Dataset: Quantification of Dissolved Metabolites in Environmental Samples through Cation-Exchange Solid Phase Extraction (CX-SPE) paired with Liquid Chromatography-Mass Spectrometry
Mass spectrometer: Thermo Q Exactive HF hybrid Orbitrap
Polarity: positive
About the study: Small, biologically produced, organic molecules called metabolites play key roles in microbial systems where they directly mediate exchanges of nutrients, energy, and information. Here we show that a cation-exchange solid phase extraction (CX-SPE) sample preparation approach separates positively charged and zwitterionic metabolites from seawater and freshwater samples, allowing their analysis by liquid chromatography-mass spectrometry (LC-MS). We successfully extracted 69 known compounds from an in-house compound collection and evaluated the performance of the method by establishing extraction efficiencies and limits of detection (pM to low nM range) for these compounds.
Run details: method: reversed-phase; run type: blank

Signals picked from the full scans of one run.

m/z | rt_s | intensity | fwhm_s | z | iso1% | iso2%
118.065 | 37 | 2.9e7 | 1 | 1 | 8 | -
102.034 | 37 | 1.5e7 | 1 | - | - | -
154.990 | 37 | 2.9e6 | 2 | - | - | -
111.021 | 37 | 1.4e6 | 2 | - | - | -
109.522 | 37 | 9.8e5 | 1 | - | - | -
223.988 | 37 | 9.7e5 | 1 | - | - | -
112.018 | 37 | 6.7e5 | 2 | - | - | -
214.089 | 38 | 1.5e8 | 2 | 1 | 11 | 5
158.027 | 38 | 8.8e6 | 2 | 1 | 6 | -
141.000 | 38 | 5.2e6 | 2 | - | - | -
142.939 | 38 | 2.2e6 | 1 | - | - | -
215.089 | 38 | 9.5e5 | 2 | - | - | -
212.074 | 38 | 8.8e5 | 2 | - | - | -
113.964 | 38 | 8.1e5 | 2 | - | - | -
164.920 | 38 | 3.7e6 | 1 | - | - | -
157.949 | 38 | 1.1e6 | 2 | - | - | -
413.266 | 38 | 7.0e5 | 2 | - | - | -
232.908 | 38 | 5.7e5 | 2 | - | - | -
139.988 | 38 | 1.0e6 | 2 | - | - | -
164.930 | 38 | 1.0e6 | 2 | - | - | -
238.976 | 38 | 9.7e5 | 2 | - | - | -
128.951 | 38 | 5.8e5 | 2 | - | - | -
142.948 | 38 | 5.0e5 | 2 | - | - | -
300.895 | 38 | 4.8e5 | 2 | - | - | -
206.894 | 39 | 1.0e6 | 2 | - | - | -
185.115 | 39 | 9.8e5 | 6 | - | - | -
208.891 | 39 | 6.5e5 | 2 | - | - | -
148.926 | 39 | 6.3e5 | 2 | - | - | -
400.827 | 39 | 5.1e5 | 1 | - | - | -
402.824 | 39 | 4.9e5 | 1 | - | - | -
604.790 | 39 | 4.8e5 | 2 | - | - | -
216.923 | 39 | 1.4e7 | 2 | 1 | 2 | 32
284.910 | 39 | 2.0e6 | 2 | - | - | -
410.856 | 39 | 1.8e6 | 2 | - | - | -
614.818 | 39 | 1.6e6 | 2 | - | - | -
478.843 | 39 | 1.6e6 | 2 | - | - | -
546.831 | 39 | 1.4e6 | 2 | - | - | -
682.806 | 39 | 1.4e6 | 2 | - | - | -
342.869 | 39 | 1.3e6 | 2 | - | - | -
412.853 | 39 | 1.2e6 | 2 | - | - | -
232.896 | 39 | 1.1e6 | 2 | - | - | -
480.840 | 39 | 1.0e6 | 2 | - | - | -
750.793 | 39 | 1.0e6 | 2 | 1 | 29 | 79
616.815 | 39 | 1.0e6 | 2 | - | - | -
548.828 | 39 | 9.7e5 | 2 | - | - | -
818.781 | 39 | 9.2e5 | 2 | - | - | -
684.802 | 39 | 7.7e5 | 2 | - | - | -
344.866 | 39 | 7.4e5 | 2 | - | - | -
183.965 | 39 | 7.2e5 | 2 | - | - | -
886.768 | 39 | 7.1e5 | 2 | - | - | -
274.881 | 39 | 6.5e5 | 2 | - | - | -
820.778 | 39 | 6.4e5 | 2 | - | - | -
590.853 | 39 | 4.7e5 | 2 | - | - | -
536.802 | 39 | 4.7e5 | 2 | - | - | -
420.885 | 39 | 7.0e6 | 2 | 1 | 6 | 29
352.897 | 39 | 5.8e6 | 2 | 1 | 5 | 31
488.872 | 39 | 5.3e6 | 2 | 1 | 6 | 30
556.860 | 39 | 5.0e6 | 2 | 1 | 8 | 30
624.847 | 39 | 4.5e6 | 2 | 1 | 12 | 27
692.834 | 39 | 3.5e6 | 2 | 1 | 15 | 28
760.822 | 39 | 2.6e6 | 2 | 1 | 20 | 32
828.809 | 39 | 1.9e6 | 2 | 1 | 24 | 34
697.849 | 39 | 8.2e5 | 2 | 1 | 37 | -
436.859 | 39 | 7.2e5 | 2 | - | - | -
286.907 | 39 | 6.6e5 | 2 | - | - | -
595.868 | 39 | 6.3e5 | 2 | 1 | 46 | -
765.837 | 39 | 5.8e5 | 2 | 1 | 51 | -
368.871 | 39 | 5.5e5 | 2 | - | - | -
658.841 | 39 | 5.4e5 | 2 | - | - | -
726.828 | 39 | 5.1e5 | 2 | - | - | -
896.797 | 39 | 4.9e5 | 2 | - | - | -
888.765 | 39 | 4.8e5 | 2 | - | - | -
151.035 | 40 | 1.1e6 | 2 | - | - | -
272.944 | 40 | 9.3e5 | 2 | - | - | -
123.040 | 40 | 9.0e5 | 2 | - | - | -
663.855 | 40 | 8.2e5 | 2 | 1 | 41 | -
629.861 | 40 | 8.2e5 | 2 | 1 | 33 | -
731.843 | 40 | 7.5e5 | 2 | 1 | 41 | -
504.846 | 40 | 6.0e5 | 2 | - | - | -
572.834 | 40 | 5.7e5 | 2 | - | - | -
408.919 | 40 | 5.4e5 | 2 | - | - | -
640.821 | 40 | 5.0e5 | 2 | - | - | -
634.876 | 40 | 1.1e7 | 2 | 1 | 11 | 4
702.863 | 40 | 7.9e6 | 2 | 1 | 11 | 4
770.851 | 40 | 5.6e6 | 2 | 1 | 13 | 5
838.838 | 40 | 4.2e6 | 2 | 1 | 13 | 6
650.850 | 40 | 1.3e6 | 2 | - | - | -
668.870 | 40 | 9.8e5 | 2 | - | - | -
600.882 | 40 | 8.6e5 | 2 | - | - | -
786.825 | 40 | 6.8e5 | 2 | - | - | -
736.857 | 40 | 6.7e5 | 2 | - | - | -
618.856 | 40 | 5.0e5 | 2 | - | - | -
708.808 | 40 | 5.0e5 | 2 | - | - | -
226.951 | 40 | 1.0e8 | 3 | 1 | 3 | 1
362.926 | 40 | 2.7e7 | 3 | 1 | 6 | 2
430.914 | 40 | 2.7e7 | 2 | 1 | 6 | 2
158.964 | 40 | 2.2e7 | 3 | 1 | 2 | 1
498.901 | 40 | 1.9e7 | 2 | 1 | 7 | 3
236.071 | 40 | 1.6e7 | 4 | - | - | -
566.888 | 40 | 1.5e7 | 2 | 1 | 8 | 3
294.939 | 40 | 1.4e7 | 3 | 1 | 4 | 2
242.925 | 40 | 8.5e6 | 3 | 1 | 3 | 8
378.900 | 40 | 3.3e6 | 3 | 1 | 6 | 7
277.098 | 40 | 3.2e6 | 4 | 1 | 12 | 5
446.888 | 40 | 3.1e6 | 3 | - | - | -
288.922 | 40 | 2.6e6 | 2 | - | - | -
514.875 | 40 | 2.1e6 | 2 | - | - | -
310.913 | 40 | 2.0e6 | 3 | - | - | -
582.862 | 40 | 1.7e6 | 2 | - | - | -
252.045 | 40 | 1.6e6 | 4 | - | - | -
220.934 | 40 | 1.6e6 | 2 | - | - | -
424.897 | 40 | 1.3e6 | 2 | - | - | -
356.909 | 40 | 1.2e6 | 2 | - | - | -
718.837 | 40 | 1.1e6 | 2 | - | - | -
492.884 | 40 | 9.5e5 | 2 | - | - | -
560.872 | 40 | 8.0e5 | 2 | 1 | 52 | 27
304.059 | 40 | 6.9e5 | 4 | - | - | -
628.859 | 40 | 6.3e5 | 2 | - | - | -
174.011 | 40 | 6.1e5 | 4 | - | - | -
854.812 | 40 | 5.4e5 | 2 | - | - | -
696.846 | 40 | 5.2e5 | 2 | - | - | -
716.830 | 40 | 5.1e5 | 2 | - | - | -
580.855 | 40 | 5.1e5 | 2 | - | - | -
652.850 | 40 | 4.6e5 | 2 | - | - | -
90.977 | 41 | 1.6e7 | 4 | 1 | 1 | -
269.957 | 41 | 1.6e6 | 2 | - | - | -
133.982 | 41 | 1.6e6 | 4 | - | - | -
393.119 | 41 | 7.8e5 | 2 | - | - | -
106.951 | 41 | 7.0e5 | 3 | - | - | -
745.352 | 41 | 6.7e5 | 1 | - | - | -
573.850 | 41 | 6.1e5 | 2 | - | - | -
643.371 | 41 | 5.6e5 | 1 | - | - | -
709.824 | 41 | 5.0e5 | 1 | - | - | -
513.121 | 41 | 4.8e5 | 3 | - | - | -
641.837 | 41 | 4.7e5 | 2 | - | - | -
719.854 | 41 | 4.0e6 | 2 | 1 | 13 | -
787.841 | 41 | 2.9e6 | 2 | - | - | -
855.828 | 41 | 2.0e6 | 2 | - | - | -
437.875 | 41 | 6.6e5 | 2 | - | - | -
505.863 | 41 | 5.8e5 | 2 | - | - | -
609.377 | 41 | 5.7e5 | 1 | - | - | -
369.887 | 41 | 4.7e5 | 2 | - | - | -
447.904 | 41 | 1.3e7 | 2 | 1 | 5 | 3
515.891 | 41 | 1.0e7 | 2 | 1 | 7 | 3
583.879 | 41 | 7.4e6 | 2 | 1 | 9 | 3
651.866 | 41 | 5.4e6 | 2 | 1 | 9 | 4
804.831 | 41 | 2.6e6 | 2 | - | - | -
872.818 | 41 | 2.0e6 | 2 | - | - | -
599.853 | 41 | 1.3e6 | 2 | - | - | -
667.840 | 41 | 1.1e6 | 2 | - | - | -
174.938 | 41 | 9.4e5 | 3 | - | - | -
735.828 | 41 | 7.7e5 | 2 | - | - | -
238.067 | 41 | 6.5e5 | 4 | - | - | -
694.355 | 41 | 6.4e5 | 1 | - | - | -
796.337 | 41 | 6.1e5 | 1 | - | - | -
803.815 | 41 | 5.8e5 | 2 | - | - | -
762.343 | 41 | 5.6e5 | 1 | - | - | -
660.361 | 41 | 5.5e5 | 1 | - | - | -
728.349 | 41 | 5.3e5 | 1 | - | - | -
617.872 | 41 | 4.6e5 | 1 | - | - | -
243.942 | 41 | 3.1e7 | 2 | 1 | 2 | 2
379.916 | 41 | 1.4e7 | 2 | 1 | 5 | 2
311.929 | 41 | 1.0e7 | 2 | - | - | -
464.894 | 41 | 8.7e6 | 2 | 1 | 4 | 3
532.881 | 41 | 6.9e6 | 2 | 1 | 5 | 5
175.954 | 41 | 6.5e6 | 2 | - | - | -
600.869 | 41 | 5.7e6 | 2 | 1 | 6 | 3
259.915 | 41 | 4.5e6 | 2 | - | - | -
668.856 | 41 | 4.2e6 | 2 | 1 | 9 | -
736.844 | 41 | 3.5e6 | 2 | 1 | 11 | -
395.890 | 41 | 2.8e6 | 2 | - | - | -
685.846 | 41 | 2.6e6 | 2 | - | - | -
463.878 | 41 | 2.5e6 | 2 | - | - | -
327.903 | 41 | 2.4e6 | 2 | - | - | -
753.833 | 41 | 2.2e6 | 1 | - | - | -
480.868 | 41 | 1.9e6 | 2 | - | - | -
531.865 | 41 | 1.9e6 | 2 | - | - | -
821.821 | 41 | 1.9e6 | 1 | - | - | -
237.075 | 41 | 1.7e6 | 4 | - | - | -
548.855 | 41 | 1.6e6 | 2 | - | - | -
616.843 | 41 | 1.3e6 | 2 | - | - | -
889.808 | 41 | 1.3e6 | 1 | - | - | -
684.830 | 41 | 1.2e6 | 1 | - | - | -
752.817 | 41 | 9.9e5 | 2 | - | - | -
820.805 | 41 | 8.1e5 | 2 | - | - | -
769.807 | 41 | 7.4e5 | 1 | - | - | -
837.795 | 41 | 6.9e5 | 1 | - | - | -
888.793 | 41 | 5.1e5 | 2 | - | - | -
396.906 | 42 | 8.8e6 | 2 | - | - | -
328.919 | 42 | 7.4e6 | 2 | 1 | 2 | 3
481.884 | 42 | 4.5e6 | 2 | 1 | 4 | -
549.872 | 42 | 3.9e6 | 2 | - | - | -
617.859 | 42 | 3.3e6 | 2 | - | - | -
123.941 | 42 | 2.7e6 | 2 | - | - | -
144.063 | 42 | 2.0e6 | 2 | - | - | -
412.880 | 42 | 1.9e6 | 2 | 1 | 5 | 10
634.849 | 42 | 1.8e6 | 1 | - | - | -
344.893 | 42 | 1.7e6 | 2 | - | - | -
702.836 | 42 | 1.4e6 | 1 | - | - | -
838.811 | 42 | 1.1e6 | 1 | - | - | -
497.858 | 42 | 1.1e6 | 1 | - | - | -
770.823 | 42 | 1.1e6 | 1 | - | - | -
565.846 | 42 | 1.1e6 | 2 | - | - | -
445.133 | 42 | 1.1e6 | 3 | - | - | -
701.820 | 42 | 1.0e6 | 1 | - | - | -
633.833 | 42 | 1.0e6 | 2 | - | - | -
191.928 | 42 | 7.3e5 | 2 | - | - | -
305.912 | 42 | 6.3e5 | 2 | - | - | -
718.810 | 42 | 5.8e5 | 1 | - | - | -
172.094 | 42 | 5.2e5 | 1 | - | - | -
650.823 | 42 | 5.1e5 | 1 | - | - | -
107.967 | 42 | 2.0e7 | 3 | - | - | -
260.932 | 42 | 8.2e6 | 2 | - | - | -
345.909 | 42 | 5.7e6 | 1 | - | - | -
413.897 | 42 | 5.2e6 | 2 | - | - | -
498.874 | 42 | 2.4e6 | 1 | - | - | -
566.862 | 42 | 2.2e6 | 2 | - | - | -
583.852 | 42 | 1.3e6 | 1 | - | - | -
276.906 | 42 | 1.2e6 | 2 | - | - | -
429.871 | 42 | 1.2e6 | 2 | - | - | -
651.840 | 42 | 1.1e6 | 1 | - | - | -
361.883 | 42 | 1.0e6 | 1 | - | - | -
157.047 | 42 | 9.6e5 | 6 | - | - | -
140.068 | 42 | 9.0e5 | 5 | - | - | -
514.849 | 42 | 8.0e5 | 1 | - | - | -
582.836 | 42 | 6.5e5 | 2 | - | - | -
787.813 | 42 | 6.4e5 | 1 | - | - | -
171.099 | 42 | 5.1e5 | 6 | - | - | -
530.111 | 42 | 4.9e5 | 2 | - | - | -
430.887 | 42 | 3.6e6 | 2 | - | - | -
185.042 | 42 | 3.1e6 | 4 | 1 | 6 | -
515.865 | 42 | 2.3e6 | 1 | - | - | -
600.842 | 42 | 1.2e6 | 1 | - | - | -
446.861 | 42 | 8.0e5 | 1 | - | - | -
277.922 | 43 | 1.3e7 | 2 | - | - | -
362.899 | 43 | 1.1e7 | 1 | - | - | -
377.146 | 43 | 8.0e6 | 5 | - | - | -
192.944 | 43 | 7.8e6 | 2 | - | - | -
447.877 | 43 | 7.0e6 | 1 | - | - | -
532.855 | 43 | 4.8e6 | 1 | - | - | -
617.832 | 43 | 2.6e6 | 1 | - | - | -
462.123 | 43 | 2.5e6 | 2 | - | - | -
293.896 | 43 | 2.3e6 | 1 | - | - | -
122.081 | 43 | 2.2e6 | 2 | - | - | -
378.873 | 43 | 2.1e6 | 1 | - | - | -
463.851 | 43 | 1.8e6 | 1 | - | - | -
702.810 | 43 | 1.6e6 | 1 | - | - | -
547.101 | 43 | 1.4e6 | 2 | - | - | -
548.829 | 43 | 1.3e6 | 1 | - | - | -
106.087 | 43 | 1.3e6 | 2 | - | - | -
376.142 | 43 | 1.1e6 | 4 | - | - | -
787.788 | 43 | 1.1e6 | 1 | - | - | -
208.918 | 43 | 1.0e6 | 2 | - | - | -
420.858 | 43 | 9.3e5 | 1 | - | - | -
633.806 | 43 | 9.1e5 | 1 | - | - | -
335.880 | 43 | 8.9e5 | 2 | - | - | -
505.836 | 43 | 7.8e5 | 2 | - | - | -
632.079 | 43 | 7.4e5 | 2 | - | - | -
590.814 | 43 | 7.0e5 | 1 | - | - | -
250.903 | 43 | 6.8e5 | 2 | - | - | -
872.765 | 43 | 6.0e5 | 1 | - | - | -
717.056 | 43 | 4.6e5 | 2 | - | - | -
150.112 | 43 | 2.5e6 | 1 | 1 | 6 | -
144.982 | 43 | 2.1e6 | 2 | - | - | -
178.107 | 43 | 9.3e5 | 2 | - | - | -
146.980 | 43 | 9.2e5 | 2 | - | - | -
148.097 | 43 | 8.4e5 | 3 | - | - | -
441.860 | 43 | 7.1e5 | 2 | - | - | -
276.975 | 43 | 7.0e5 | 2 | - | - | -
104.071 | 43 | 6.8e5 | 2 | - | - | -
356.883 | 43 | 6.5e5 | 2 | - | - | -
275.991 | 43 | 6.2e5 | 2 | 1 | 12 | -
118.086 | 43 | 3.5e6 | 4 | 1 | 5 | -
93.022 | 43 | 8.7e5 | 7 | - | - | -
215.090 | 43 | 6.2e5 | 152 | - | - | -
119.069 | 43 | 5.7e5 | 11 | - | - | -
102.092 | 44 | 2.8e6 | 9 | 1 | 6 | -
353.056 | 44 | 8.0e5 | 2 | 1 | 11 | -
99.056 | 44 | 6.8e5 | 2 | - | - | -
225.029 | 44 | 6.4e5 | 4 | - | - | -
115.087 | 44 | 2.3e6 | 2 | 1 | 5 | -
372.190 | 44 | 1.9e6 | 3 | - | - | -
100.076 | 44 | 1.8e6 | 11 | 1 | 5 | -
274.122 | 44 | 1.5e6 | 2 | 1 | 12 | -
136.022 | 44 | 5.6e5 | 7 | - | - | -
98.084 | 44 | 5.2e5 | 2 | - | - | -
98.060 | 44 | 4.7e5 | 2 | - | - | -
214.090 | 44 | 9.9e7 | 161 | 1 | 11 | 4
158.027 | 44 | 5.4e6 | 158 | 1 | 7 | 4
184.003 | 44 | 2.3e6 | 5 | 1 | 5 | -
160.987 | 44 | 9.8e5 | 5 | - | - | -
142.976 | 44 | 7.5e5 | 4 | - | - | -
212.074 | 44 | 4.7e5 | 15 | - | - | -
141.001 | 45 | 3.4e6 | 159 | 1 | 7 | 4
114.092 | 45 | 7.4e5 | 3 | - | - | -
188.092 | 45 | 6.2e5 | 4 | 1 | 9 | -
259.147 | 45 | 6.1e5 | 4 | 1 | 16 | -
129.102 | 45 | 1.2e6 | 2 | 1 | 5 | -
217.089 | 45 | 4.9e5 | 132 | - | - | -
180.008 | 46 | 3.8e6 | 5 | - | - | -
138.055 | 46 | 5.8e5 | 5 | - | - | -
181.011 | 46 | 2.3e8 | 5 | 1 | 0 | -
182.015 | 46 | 7.5e6 | 5 | 1 | 1 | -
361.016 | 46 | 5.2e5 | 3 | - | - | -
110.020 | 46 | 2.0e6 | 9 | - | - | -
111.039 | 46 | 6.7e5 | 8 | - | - | -
202.993 | 47 | 5.2e6 | 4 | 1 | 4 | -
154.990 | 47 | 2.2e6 | 9 | 1 | 5 | 5
113.071 | 47 | 1.1e6 | 4 | 1 | 6 | -
139.018 | 47 | 1.1e6 | 8 | - | - | -
113.964 | 47 | 3.4e6 | 211 | 1 | 2 | 5
143.040 | 47 | 1.4e6 | 4 | 1 | 5 | 59
120.024 | 47 | 1.4e6 | 8 | - | - | -
188.062 | 47 | 1.3e6 | 8 | 2 | 19 | -
158.003 | 47 | 1.0e6 | 11 | 1 | 5 | -
130.008 | 47 | 6.0e5 | 9 | - | - | -
110.060 | 47 | 4.6e5 | 4 | - | - | -
118.123 | 47 | 5.4e5 | 2 | - | - | -
127.073 | 48 | 3.8e6 | 3 | 1 | 3 | -
102.034 | 48 | 2.8e6 | 9 | - | - | -
102.055 | 48 | 8.5e5 | 5 | - | - | -
112.062 | 48 | 1.3e6 | 2 | - | - | -
116.107 | 48 | 4.7e5 | 6 | - | - | -
130.050 | 48 | 4.6e5 | 3 | - | - | -
375.037 | 49 | 2.9e6 | 3 | 1 | 12 | -
216.518 | 49 | 1.1e6 | 3 | 2 | 16 | -
97.040 | 49 | 6.0e5 | 3 | - | - | -
432.029 | 49 | 5.8e5 | 4 | 1 | 13 | -
141.047 | 49 | 1.6e6 | 3 | - | - | -
352.058 | 49 | 1.1e6 | 3 | - | - | -
353.055 | 49 | 3.9e7 | 3 | 1 | 11 | 1
237.031 | 49 | 2.2e6 | 3 | 2 | 15 | -
225.523 | 49 | 1.3e6 | 3 | 2 | 14 | -
705.104 | 49 | 5.0e5 | 2 | - | - | -
96.045 | 50 | 2.4e6 | 3 | 1 | 5 | -
124.039 | 50 | 2.0e6 | 3 | 1 | 6 | -
158.961 | 50 | 1.0e6 | 175 | - | - | -
129.052 | 52 | 1.3e6 | 7 | - | - | -
111.056 | 52 | 5.0e5 | 3 | - | - | -
231.116 | 53 | 1.3e6 | 156 | 1 | 11 | -
259.148 | 53 | 1.0e6 | 5 | 1 | 14 | -
141.959 | 54 | 8.9e5 | 146 | - | - | -
159.969 | 54 | 8.3e5 | 141 | - | - | -
134.118 | 54 | 4.9e5 | 2 | - | - | -
116.071 | 54 | 8.8e7 | 2 | 1 | 6 | -
153.074 | 54 | 3.4e7 | 2 | 1 | 6 | -
171.084 | 54 | 3.3e7 | 2 | 1 | 6 | 1
95.050 | 54 | 6.5e6 | 164 | 1 | 6 | 71
98.060 | 54 | 4.1e6 | 2 | 1 | 4 | -
172.088 | 54 | 2.9e6 | 2 | 1 | 6 | -
154.077 | 54 | 2.7e6 | 2 | - | - | -
230.048 | 54 | 2.3e6 | 2 | 1 | 9 | -
120.056 | 54 | 2.2e6 | 1 | 1 | 6 | -
195.027 | 54 | 1.2e6 | 2 | - | - | -
99.068 | 54 | 1.1e6 | 2 | - | - | -
231.134 | 54 | 1.1e6 | 1 | - | - | -
125.079 | 54 | 7.5e5 | 2 | - | - | -
127.087 | 54 | 6.1e5 | 2 | - | - | -
219.047 | 54 | 4.6e5 | 152 | 1 | 15 | -
166.086 | 54 | 3.3e6 | 2 | 1 | 10 | 7
94.066 | 54 | 1.4e6 | 2 | 1 | 6 | -
132.102 | 54 | 8.0e5 | 2 | - | - | -
96.045 | 55 | 8.5e7 | 2 | 1 | 5 | -
124.039 | 55 | 9.5e6 | 2 | 1 | 6 | -
158.154 | 55 | 1.6e6 | 2 | - | - | -
138.055 | 55 | 9.1e5 | 2 | 1 | 7 | 15
130.050 | 55 | 8.7e5 | 2 | - | - | -
128.071 | 55 | 6.3e5 | 4 | - | - | -
138.091 | 55 | 5.9e5 | 2 | - | - | -
224.128 | 55 | 2.1e6 | 2 | 1 | 12 | -
139.050 | 55 | 2.1e6 | 2 | 1 | 7 | -
158.081 | 55 | 1.6e6 | 2 | 1 | 7 | -
165.066 | 55 | 6.8e5 | 2 | - | - | -
155.082 | 55 | 6.5e5 | 2 | - | - | -
160.097 | 55 | 5.2e5 | 2 | - | - | -
104.043 | 55 | 4.7e5 | 2 | - | - | -
117.041 | 55 | 2.8e7 | 2 | 1 | 4 | 1
116.035 | 55 | 1.6e7 | 2 | - | - | -
202.017 | 55 | 1.2e7 | 2 | 1 | 7 | 4
202.180 | 55 | 9.2e6 | 2 | 1 | 12 | -
403.042 | 55 | 1.2e6 | 2 | 1 | 17 | -
283.058 | 55 | 1.2e6 | 2 | 1 | 7 | -
322.017 | 55 | 1.2e6 | 2 | 1 | 12 | -
136.062 | 55 | 1.2e6 | 2 | - | - | -
122.033 | 55 | 9.0e5 | 3 | - | - | -
179.017 | 55 | 7.0e5 | 3 | - | - | -
128.030 | 55 | 6.9e5 | 2 | - | - | -
484.068 | 55 | 6.1e5 | 2 | - | - | -
337.989 | 55 | 5.4e5 | 2 | - | - | -
363.044 | 55 | 4.7e5 | 2 | 1 | 15 | -
202.032 | 56 | 1.7e6 | 3 | 1 | 7 | -
110.060 | 56 | 1.3e6 | 3 | 1 | 7 | -
140.034 | 56 | 1.3e6 | 2 | - | - | -
147.055 | 56 | 1.2e6 | 2 | - | - | -
97.076 | 56 | 8.4e5 | 2 | - | - | -
133.541 | 56 | 5.5e5 | 3 | - | - | -
131.039 | 56 | 5.0e5 | 3 | - | - | -
98.024 | 56 | 4.8e5 | 2 | - | - | -
114.055 | 56 | 1.0e6 | 2 | - | - | -
173.078 | 56 | 6.7e6 | 2 | 1 | 6 | -
